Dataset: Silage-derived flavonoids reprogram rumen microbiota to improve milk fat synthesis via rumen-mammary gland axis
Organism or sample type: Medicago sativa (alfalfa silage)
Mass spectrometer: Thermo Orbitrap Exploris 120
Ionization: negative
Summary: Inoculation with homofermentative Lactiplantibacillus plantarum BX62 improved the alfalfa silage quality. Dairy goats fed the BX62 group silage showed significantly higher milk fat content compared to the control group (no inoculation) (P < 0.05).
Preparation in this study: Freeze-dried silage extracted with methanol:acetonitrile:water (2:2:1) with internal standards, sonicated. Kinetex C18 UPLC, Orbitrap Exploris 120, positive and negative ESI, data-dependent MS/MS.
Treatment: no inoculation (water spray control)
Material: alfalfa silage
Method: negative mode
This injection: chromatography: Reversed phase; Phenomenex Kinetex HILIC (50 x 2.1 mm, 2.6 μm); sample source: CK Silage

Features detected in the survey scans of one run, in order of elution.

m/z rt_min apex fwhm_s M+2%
567.2706 3.34 5.4e6 3 -
507.1278 3.34 3.4e6 3 -
181.0134 3.34 2.5e6 4 -
628.2638 3.34 1.6e6 3 -
687.2480 3.34 1.6e6 3 -
220.0968 3.34 1.5e6 3 -
654.2962 3.34 1.4e6 4 -
645.2535 3.34 1.4e6 3 -
147.0444 3.34 1.3e6 3 -
637.1760 3.34 1.3e6 3 -
387.1430 3.34 1.3e6 2 -
477.2208 3.34 1.1e6 2 -
623.2697 3.34 1.1e6 4 -
519.1131 3.34 1.0e6 4 -
99.0083 3.34 9.5e5 16 -
525.1124 3.34 9.4e5 8 -
200.1282 3.35 6.0e6 3 -
287.1850 3.35 4.1e6 8 -
377.0861 3.35 4.0e6 3 -
425.1103 3.35 2.4e6 8 -
333.1908 3.35 1.4e6 4 -
501.2313 3.35 1.3e6 4 -
309.1329 3.35 1.1e6 4 -
448.2104 3.35 1.1e6 3 -
403.2321 3.35 9.9e5 7 -
563.1022 3.35 9.8e5 2 -
379.1874 3.35 6.5e6 9 -
687.4297 3.35 2.5e6 5 27
675.2830 3.35 2.4e6 4 -
317.1128 3.35 1.3e6 3 -
579.1842 3.35 9.9e5 2 -
641.2062 3.36 7.6e6 4 -
428.0835 3.36 5.5e6 5 -
464.0941 3.36 5.3e6 6 -
320.0993 3.36 2.3e6 4 -
638.3210 3.36 2.1e6 2 -
171.0655 3.36 1.9e6 4 -
219.1380 3.36 1.6e6 3 -
420.1677 3.36 1.2e6 5 -
457.2056 3.36 1.1e6 3 -
728.3304 3.36 1.0e6 3 -
571.2519 3.36 9.4e5 3 -
767.1433 3.36 5.0e6 5 -
373.0548 3.36 1.7e6 4 -
375.1656 3.36 1.5e6 5 -
153.0913 3.36 1.2e6 3 -
553.1172 3.36 1.2e6 3 -
391.5670 3.36 1.1e6 6 -
554.1151 3.36 1.0e6 5 -
966.8493 3.36 1.0e6 2 -
533.0916 3.37 7.7e6 3 -
406.2064 3.37 7.0e6 6 -
569.2463 3.37 5.2e6 3 -
850.8885 3.37 4.8e6 2 -
445.1851 3.37 3.9e6 3 -
493.2346 3.37 3.5e6 4 -
634.2303 3.37 3.4e6 3 31
596.2733 3.37 3.4e6 3 -
857.1747 3.37 3.1e6 5 -
256.1178 3.37 3.1e6 3 -
723.3670 3.37 2.9e6 2 -
935.3337 3.37 2.3e6 3 -
269.0587 3.37 2.0e6 3 -
387.2004 3.37 1.6e6 4 -
1088.5185 3.37 1.5e6 2 -
355.1170 3.37 1.4e6 3 -
735.6806 3.37 1.3e6 2 -
818.3079 3.37 1.2e6 1 -
783.1379 3.37 1.1e6 4 -
393.2393 3.37 1.0e6 5 -
298.6229 3.38 4.1e6 3 -
489.1018 3.38 3.4e6 4 -
581.2680 3.38 3.3e6 3 -
965.3410 3.38 1.8e6 3 -
325.1280 3.38 1.5e6 5 -
399.1293 3.38 1.5e6 12 -
458.1411 3.38 1.4e6 7 -
492.2271 3.38 1.3e6 2 -
483.1489 3.38 1.3e6 3 -
1027.0298 3.38 1.1e6 2 -
324.1436 3.38 1.1e6 7 -
409.0943 3.38 1.1e6 2 -
343.1747 3.38 1.0e6 9 -
388.1751 3.38 1.0e6 2 -
749.3210 3.38 1.0e6 3 -
510.1072 3.38 9.4e5 6 -
283.0599 3.38 8.1e6 4 -
255.0650 3.38 6.2e6 3 -
828.1677 3.38 3.5e6 5 -
231.1227 3.38 3.4e6 4 -
391.0653 3.38 2.7e6 7 -
287.0547 3.38 2.6e6 3 -
423.1671 3.38 2.6e6 4 -
297.1693 3.38 1.9e6 15 -
381.1848 3.38 1.9e6 10 -
1015.4887 3.38 1.7e6 2 -
395.2551 3.38 1.7e6 5 -
544.2500 3.38 1.5e6 3 -
342.1329 3.38 1.3e6 2 -
942.4653 3.38 1.2e6 3 -
653.3120 3.38 1.2e6 2 -
343.0448 3.38 1.1e6 7 -
359.2783 3.38 9.4e5 3 -
1030.4945 3.39 8.0e6 2 -
647.3078 3.39 2.9e6 3 -
777.8597 3.39 2.8e6 2 -
353.1011 3.39 2.3e6 3 -
461.0494 3.39 2.3e6 3 -
1111.5393 3.39 2.2e6 3 -
862.3046 3.39 1.7e6 2 -
385.1284 3.39 1.6e6 3 -
675.3029 3.39 1.4e6 3 -
594.1443 3.39 1.3e6 3 -
927.4570 3.39 1.1e6 2 -
209.1173 3.39 1.1e6 8 -
332.0955 3.39 1.0e6 3 -
331.1748 3.39 6.4e6 3 -
892.3158 3.39 1.6e6 2 -
604.7912 3.39 1.3e6 3 -
1008.4985 3.39 1.2e6 2 -
585.2168 3.39 1.1e6 4 -
943.8491 3.39 1.1e6 6 -
827.1643 3.40 8.1e6 5 -
171.1018 3.40 6.8e6 3 -
957.9676 3.40 5.6e6 2 -
1038.5101 3.40 4.2e6 2 -
375.0703 3.40 3.7e6 4 -
496.2178 3.40 2.9e6 3 -
1096.5337 3.40 2.7e6 3 -
285.1330 3.40 2.5e6 5 -
577.2627 3.40 2.2e6 4 -
648.2834 3.40 1.7e6 2 -
343.1880 3.40 1.6e6 6 -
517.6173 3.40 1.1e6 5 -
1059.5344 3.40 9.5e5 2 -
663.2265 3.41 8.2e6 3 10
1023.5047 3.41 6.7e6 2 -
331.0921 3.41 6.3e6 3 -
386.1594 3.41 4.2e6 3 -
286.1645 3.41 2.5e6 3 -
605.2581 3.41 2.4e6 1 -
1119.5554 3.41 2.3e6 3 -
252.0865 3.41 2.2e6 7 -
414.2111 3.41 2.2e6 5 -
597.1800 3.41 2.1e6 5 -
285.1806 3.41 2.0e6 6 -
495.1138 3.41 1.4e6 3 -
71.0135 3.41 1.4e6 4 -
958.3518 3.41 1.3e6 4 -
656.8042 3.41 1.2e6 2 -
965.4814 3.41 1.1e6 4 -
287.0913 3.41 1.0e6 2 -
769.3629 3.41 1.0e6 9 -
1089.5443 3.41 7.4e6 3 19
1090.0452 3.41 4.0e6 2 -
1105.0503 3.41 3.2e6 2 -
405.1750 3.41 2.0e6 6 -
604.2894 3.41 1.8e6 4 -
403.1014 3.41 1.7e6 3 -
685.3234 3.41 1.6e6 2 -
619.2949 3.41 1.6e6 5 -
395.0062 3.41 1.4e6 4 -
575.2610 3.41 1.2e6 1 -
389.1325 3.41 1.2e6 4 -
313.1279 3.41 1.1e6 4 -
671.2990 3.41 1.0e6 2 -
523.2454 3.41 9.8e5 3 -
496.1096 3.41 9.5e5 5 -
409.1152 3.42 6.2e6 4 -
401.1466 3.42 4.9e6 4 -
213.1122 3.42 4.3e6 4 -
612.2948 3.42 3.4e6 2 -
357.1903 3.42 2.9e6 12 -
741.2000 3.42 2.6e6 4 -
562.2570 3.42 2.4e6 4 -
693.3386 3.42 2.3e6 2 -
583.1770 3.42 2.1e6 2 -
462.2153 3.42 1.2e6 5 -
313.1643 3.42 1.2e6 25 -
636.2588 3.42 1.2e6 1 -
519.2067 3.42 1.1e6 4 -
335.1613 3.42 1.0e6 2 -
613.3556 3.42 9.5e5 2 -
535.2530 3.42 5.3e6 2 -
678.3335 3.42 4.8e6 2 -
300.0236 3.42 4.8e6 5 -
415.1591 3.42 3.8e6 4 -
611.3412 3.42 3.3e6 3 -
303.1798 3.42 2.1e6 6 -
659.2683 3.42 2.0e6 4 -
461.1800 3.42 1.7e6 2 -
661.2824 3.42 1.6e6 2 -
1032.0208 3.42 1.6e6 2 -
303.0986 3.42 1.6e6 3 -
743.2151 3.42 1.4e6 6 -
325.1646 3.42 1.3e6 3 -
567.3141 3.42 1.2e6 2 -
973.1854 3.42 1.2e6 8 -
605.1382 3.42 1.0e6 2 -
430.2794 3.42 9.7e5 2 -
541.2993 3.42 9.4e5 2 -
313.0340 3.43 6.9e6 3 -
631.1065 3.43 5.4e6 2 -
567.1732 3.43 3.3e6 4 66
289.2007 3.43 2.5e6 7 -
408.2214 3.43 2.4e6 4 -
629.0910 3.43 2.1e6 2 -
333.6089 3.43 1.9e6 4 -
736.3125 3.43 1.8e6 3 -
612.2683 3.43 1.5e6 3 -
486.7468 3.43 1.5e6 3 -
330.1178 3.43 1.4e6 2 -
647.1013 3.43 1.2e6 1 -
913.4771 3.43 1.2e6 3 -
671.1960 3.43 1.1e6 2 -
377.0498 3.43 9.8e5 2 -
207.1016 3.43 9.8e5 4 -
199.0966 3.43 7.4e6 5 -
234.1124 3.43 3.4e6 3 -
387.1638 3.43 2.9e6 4 -
306.1365 3.43 2.5e6 5 -
385.1487 3.43 2.0e6 7 -
492.2269 3.43 1.8e6 4 -
381.2024 3.43 1.8e6 4 -
473.1646 3.43 1.6e6 4 -
950.9785 3.43 1.6e6 2 -
467.0601 3.43 1.5e6 3 -
272.1853 3.43 1.3e6 2 -
406.2337 3.43 1.2e6 5 -
265.1099 3.43 1.1e6 3 -
471.1878 3.43 1.0e6 3 -
370.0596 3.43 9.9e5 4 -
667.2580 3.44 4.5e6 3 -
1016.5157 3.44 2.7e6 2 -
331.0806 3.44 2.7e6 3 -
371.1695 3.44 2.2e6 3 -
618.2349 3.44 1.6e6 3 -
595.2665 3.44 1.1e6 3 -
258.0760 3.44 1.0e6 1 -
588.2764 3.45 6.3e6 4 -
617.0910 3.45 3.1e6 3 -
443.2268 3.45 2.2e6 5 -
974.4020 3.45 2.0e6 3 35
647.2675 3.45 1.9e6 3 -
711.1904 3.45 1.8e6 4 -
364.0294 3.45 1.4e6 2 -
441.2591 3.45 1.2e6 7 -
489.2286 3.45 1.2e6 3 -
605.3050 3.45 1.1e6 2 -
573.2718 3.45 1.1e6 10 -
547.1794 3.45 9.8e5 1 -
392.0730 3.45 6.0e6 4 -
785.1548 3.45 5.4e6 5 -
183.1017 3.45 5.4e6 3 -
645.2526 3.45 4.6e6 3 -
404.1921 3.45 2.7e6 3 -
943.9881 3.45 2.5e6 2 -
258.0913 3.45 1.8e6 3 -
870.3200 3.45 1.8e6 2 -
502.1114 3.45 1.5e6 5 -
459.1487 3.45 1.2e6 4 -
555.0748 3.45 1.0e6 2 -
511.1223 3.45 9.9e5 2 -
141.0159 3.45 9.9e5 13 -
809.3931 3.45 9.5e5 2 -
357.2630 3.45 9.4e5 2 -
601.0965 3.46 7.3e6 2 -
405.2004 3.46 2.4e6 4 -
547.1439 3.46 2.0e6 4 -
706.3023 3.46 2.0e6 3 -
543.2607 3.46 1.8e6 4 -
713.1715 3.46 1.7e6 3 -
341.1701 3.46 1.7e6 3 -
600.1987 3.46 1.1e6 3 -
579.1844 3.46 9.6e5 2 -
553.1696 3.46 4.3e6 3 -
412.2082 3.46 3.6e6 3 -
555.1852 3.46 3.2e6 2 -
711.1538 3.46 3.0e6 3 -
406.0705 3.46 2.6e6 5 -
203.1279 3.46 2.5e6 3 -
419.1979 3.46 2.2e6 3 -
599.0808 3.46 1.6e6 2 -
531.1838 3.46 1.4e6 2 -
615.0762 3.46 9.7e5 1 -
697.1779 3.47 7.2e6 2 13
614.2640 3.47 2.9e6 2 -
451.0680 3.47 1.5e6 5 -
487.7050 3.47 1.2e6 3 -
355.0728 3.47 1.1e6 2 -
639.2641 3.47 9.7e5 2 -
599.1954 3.48 3.4e6 4 -
655.2860 3.48 2.4e6 3 -
522.1018 3.48 2.0e6 3 -
389.0496 3.48 1.8e6 3 -
133.0294 3.48 1.7e6 3 -
550.2507 3.48 1.4e6 3 -
1083.2001 3.48 1.4e6 2 -
997.1984 3.48 1.4e6 1 -
435.0914 3.48 1.3e6 2 -
661.2482 3.48 1.1e6 3 -
525.1379 3.48 8.1e6 2 -
539.0811 3.48 6.4e6 3 -
811.1850 3.48 5.8e6 2 -
569.0701 3.48 5.8e6 2 -
631.2720 3.48 5.5e6 4 -
348.0341 3.48 5.0e6 3 -
529.1693 3.48 4.8e6 3 -
685.2112 3.48 3.5e6 3 -
694.2999 3.48 3.2e6 2 -
375.0341 3.48 2.5e6 3 -
536.1181 3.48 2.5e6 3 -
575.1282 3.48 2.3e6 3 -
253.1433 3.48 2.0e6 12 -
589.2606 3.48 1.8e6 2 -
1023.5242 3.48 1.6e6 2 -
399.5770 3.48 1.4e6 4 -
681.3823 3.48 1.3e6 2 -
477.2210 3.48 1.2e6 8 -
627.2422 3.48 1.2e6 3 -
523.0852 3.48 1.2e6 2 -
447.1932 3.48 1.0e6 3 -
449.0731 3.48 1.0e6 4 -
178.9977 3.48 9.9e5 5 -
207.0652 3.49 7.8e6 3 -
485.2372 3.49 6.4e6 3 -
197.0082 3.49 5.9e6 5 -
507.2428 3.49 5.7e6 3 -
177.0548 3.49 3.4e6 3 -
544.2487 3.49 2.9e6 3 -
569.2644 3.49 2.6e6 3 -
561.1134 3.49 1.7e6 3 -
487.1054 3.49 1.4e6 4 -
1096.5374 3.49 1.3e6 2 -
485.1965 3.49 1.3e6 2 -
587.2465 3.49 1.3e6 3 -
654.3150 3.49 1.1e6 3 -
596.1601 3.49 9.8e5 2 -
629.7800 3.49 9.5e5 2 -
283.0235 3.50 7.7e6 4 -
1103.5606 3.50 5.2e6 3 20
483.1985 3.50 3.7e6 3 -
447.2216 3.50 3.5e6 3 -
950.3569 3.50 2.9e6 2 -
1104.0618 3.50 2.7e6 2 -
321.0160 3.50 1.8e6 3 -
510.2175 3.50 1.3e6 1 -
515.1916 3.50 1.2e6 2 -
524.2523 3.50 1.1e6 3 -
347.0868 3.50 5.6e6 3 -
1089.5048 3.50 4.0e6 3 28
631.1064 3.50 3.8e6 4 -
973.4963 3.50 3.7e6 7 -
301.0700 3.50 3.4e6 3 -
331.1743 3.50 2.8e6 3 -
437.0493 3.50 2.8e6 4 -
420.2058 3.50 2.5e6 6 -
401.1810 3.50 2.5e6 4 -
373.1852 3.50 2.4e6 15 -
259.1175 3.50 2.1e6 3 -
416.2259 3.50 2.1e6 3 -
377.1714 3.50 1.9e6 9 -
493.2540 3.50 1.9e6 4 -
369.1536 3.50 1.8e6 3 -
515.2474 3.50 1.7e6 5 -
943.1747 3.50 1.6e6 7 -
423.1676 3.50 1.4e6 4 -
943.3319 3.50 1.4e6 1 -
496.2162 3.50 1.3e6 3 -
698.3040 3.50 1.3e6 4 -
471.1518 3.50 1.2e6 2 -
777.2934 3.50 1.2e6 1 -
470.2316 3.50 1.1e6 2 -
315.2163 3.50 9.8e5 1 -
286.0702 3.50 9.7e5 8 -
508.2392 3.51 8.1e6 3 -
197.1173 3.51 3.6e6 3 -
331.1165 3.51 2.5e6 3 -
1031.0208 3.51 2.3e6 1 -
619.1542 3.51 2.2e6 4 -
82.2669 3.51 1.5e6 3 -
605.1390 3.51 1.4e6 3 -
971.4803 3.51 1.2e6 8 -
403.0648 3.51 1.2e6 6 -
363.2372 3.51 1.1e6 9 -
288.1259 3.51 1.1e6 3 -
287.1847 3.51 5.5e6 4 -
414.2473 3.51 4.9e6 4 -
889.2874 3.51 4.0e6 2 -
673.2828 3.51 3.7e6 3 -
949.4863 3.51 2.9e6 3 -
942.4584 3.51 2.7e6 3 -
1114.5220 3.51 2.2e6 3 -
562.2392 3.51 2.2e6 3 -
353.1015 3.51 1.6e6 3 -
566.1280 3.51 1.6e6 4 -
1023.4909 3.51 1.6e6 2 -
415.1915 3.51 1.5e6 4 -
749.1689 3.51 1.4e6 3 -
1127.2267 3.51 1.3e6 2 -
